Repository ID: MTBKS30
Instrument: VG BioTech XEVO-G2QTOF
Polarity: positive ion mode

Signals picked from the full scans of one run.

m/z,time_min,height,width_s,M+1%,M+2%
485.256,6.78,1.5e2,2,-,-
501.286,6.78,1.3e2,3,-,-
139.988,6.79,2.4e2,2,-,-
171.134,6.79,1.6e2,2,-,-
536.323,6.79,1.7e2,1,-,-
169.974,6.79,1.8e2,2,-,-
148.059,6.79,1.7e2,2,-,-
147.931,6.79,1.4e2,5,-,-
535.254,6.80,1.4e2,3,-,-
171.148,6.80,1.2e2,5,-,-
441.301,6.80,1.7e2,2,-,-
130.052,6.81,1.7e2,1,-,-
110.019,6.81,3.3e2,7,-,-
90.509,6.81,1.8e2,4,-,-
195.999,6.81,1.2e2,1,-,-
424.300,6.81,1.4e2,1,-,-
471.259,6.82,1.6e2,2,-,-
188.957,6.82,1.5e2,2,-,-
223.989,6.82,1.8e2,5,-,-
471.275,6.82,1.6e2,1,-,-
437.266,6.83,3.4e2,4,-,-
435.253,6.83,2.1e2,4,-,-
128.950,6.83,1.9e2,2,-,-
455.272,6.83,1.4e2,6,-,-
527.241,6.83,2.3e2,1,-,-
455.282,6.83,2.3e2,3,-,-
437.278,6.83,2.0e2,3,-,-
269.193,6.83,2.0e2,3,-,-
186.985,6.83,1.4e2,2,-,-
518.346,6.83,1.2e2,3,-,-
511.251,6.83,1.2e2,3,-,-
211.163,6.83,1.3e2,5,-,-
157.999,6.83,1.2e2,5,-,-
182.960,6.83,1.2e2,11,-,-
454.265,6.84,2.6e2,6,-,-
567.232,6.84,2.4e2,4,-,-
295.226,6.84,1.7e2,5,-,-
491.325,6.84,1.6e2,3,-,-
141.984,6.84,1.5e2,5,-,-
567.223,6.86,1.9e2,7,-,-
266.159,6.90,3.9e2,8,-,-
281.150,6.90,2.8e2,8,-,-
1019.598,6.90,2.8e2,8,-,-
757.866,6.90,2.5e2,5,-,-
435.246,6.90,2.4e2,10,-,-
741.377,6.90,1.6e2,5,-,-
517.225,6.92,2.5e2,6,-,-
303.121,6.92,2.4e2,8,-,-
530.306,6.92,2.3e2,11,-,-
190.957,6.92,1.5e2,14,-,-
1477.818,6.92,1.5e2,5,-,-
175.148,6.92,1.4e2,8,-,-
571.343,6.94,1.8e2,6,-,-
634.329,6.94,1.8e2,6,-,-
193.159,6.96,1.9e2,10,-,-
90.504,6.99,3.0e2,6,-,-
188.959,6.99,1.5e2,5,-,-
142.126,6.99,1.4e2,4,-,-
113.061,7.00,1.3e2,3,-,-
110.021,7.00,3.8e2,4,-,-
195.993,7.00,1.4e2,1,-,-
532.346,7.00,1.3e2,2,-,-
283.601,7.00,1.3e2,2,-,-
471.275,7.01,3.0e2,5,-,-
265.154,7.01,2.1e2,1,-,-
130.050,7.01,1.7e2,4,-,-
267.170,7.01,3.2e2,3,-,-
163.038,7.01,2.7e2,13,-,-
102.034,7.01,1.7e2,3,-,-
171.994,7.01,1.6e2,4,-,-
211.168,7.02,1.5e2,1,-,-
516.337,7.02,2.8e2,4,-,-
223.063,7.02,2.5e2,2,-,-
112.518,7.02,2.3e2,2,-,-
417.241,7.02,2.0e2,2,-,-
295.226,7.02,1.9e2,2,-,-
526.235,7.02,1.2e2,2,-,-
128.951,7.02,1.6e2,3,-,-
516.331,7.03,4.0e2,3,-,-
509.219,7.03,1.8e2,1,-,-
113.058,7.03,1.8e2,2,-,-
223.070,7.03,1.2e2,2,-,-
158.007,7.03,2.2e2,2,-,-
199.169,7.03,1.6e2,9,-,-
223.989,7.03,1.2e2,4,-,-
509.240,7.04,2.6e2,1,30,-
283.168,7.04,2.0e2,2,-,-
186.956,7.04,1.4e2,7,-,-
183.138,7.04,1.4e2,2,-,-
149.932,7.04,1.4e2,2,-,-
186.983,7.04,1.6e2,10,-,-
451.254,7.04,1.4e2,2,-,-
469.264,7.05,3.2e2,1,34,-
182.986,7.05,1.5e2,6,-,-
199.987,7.06,1.2e2,2,-,-
141.980,7.06,1.2e2,2,-,-
453.265,7.06,2.4e2,1,-,-
186.981,7.06,1.7e2,2,-,-
94.045,7.06,1.7e2,2,-,-
140.997,7.06,1.8e2,1,-,-
